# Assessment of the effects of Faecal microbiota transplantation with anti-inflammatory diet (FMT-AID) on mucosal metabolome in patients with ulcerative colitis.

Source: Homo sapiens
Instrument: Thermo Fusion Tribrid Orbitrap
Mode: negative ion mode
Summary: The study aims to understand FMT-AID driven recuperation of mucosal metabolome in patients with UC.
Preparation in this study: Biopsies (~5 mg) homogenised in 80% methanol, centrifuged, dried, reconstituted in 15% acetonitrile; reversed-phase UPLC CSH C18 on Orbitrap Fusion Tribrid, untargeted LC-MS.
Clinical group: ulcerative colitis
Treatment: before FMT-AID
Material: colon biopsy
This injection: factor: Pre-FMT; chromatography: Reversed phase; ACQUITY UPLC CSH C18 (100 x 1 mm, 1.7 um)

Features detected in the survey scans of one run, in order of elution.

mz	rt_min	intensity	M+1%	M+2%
142.9531	5.05	7.4e3	-	-
208.0180	5.05	7.2e3	-	-
155.0713	5.05	6.2e3	-	-
304.5262	5.08	2.7e4	-	-
657.3220	5.08	2.1e4	-	-
338.1281	5.08	1.5e4	-	-
443.8656	5.08	8.4e3	-	-
306.9192	5.08	7.7e3	-	-
224.9993	5.08	7.0e3	-	-
291.8651	5.08	6.7e3	-	-
727.4004	5.11	3.7e4	41	-
154.0509	5.11	1.9e4	-	-
438.5763	5.11	1.2e4	-	-
371.1938	5.11	1.1e4	-	-
629.0739	5.11	9.8e3	-	-
227.8944	5.11	9.4e3	-	-
242.1763	5.11	9.4e3	-	-
161.0818	5.11	9.0e3	-	-
356.8308	5.11	8.5e3	-	-
187.9418	5.11	7.9e3	-	-
150.9815	5.11	7.2e3	-	-
311.9346	5.11	5.9e3	-	-
588.1101	5.14	6.2e4	23	-
123.0086	5.14	4.0e4	-	-
146.9232	5.14	3.2e4	-	-
275.9188	5.14	1.6e4	-	-
318.1131	5.14	1.5e4	-	-
197.9024	5.14	1.2e4	-	-
322.1410	5.14	8.6e3	-	-
650.0521	5.14	7.1e3	-	-
390.8744	5.14	6.6e3	-	-
218.9635	5.14	6.0e3	-	-
189.0768	5.17	7.5e4	-	-
251.1039	5.17	2.5e4	-	-
483.2189	5.17	2.4e4	-	-
288.1567	5.17	2.4e4	-	-
488.1712	5.17	1.7e4	-	-
359.8712	5.17	1.0e4	-	-
73.0293	5.17	8.5e3	-	-
147.0662	5.17	7.0e3	-	-
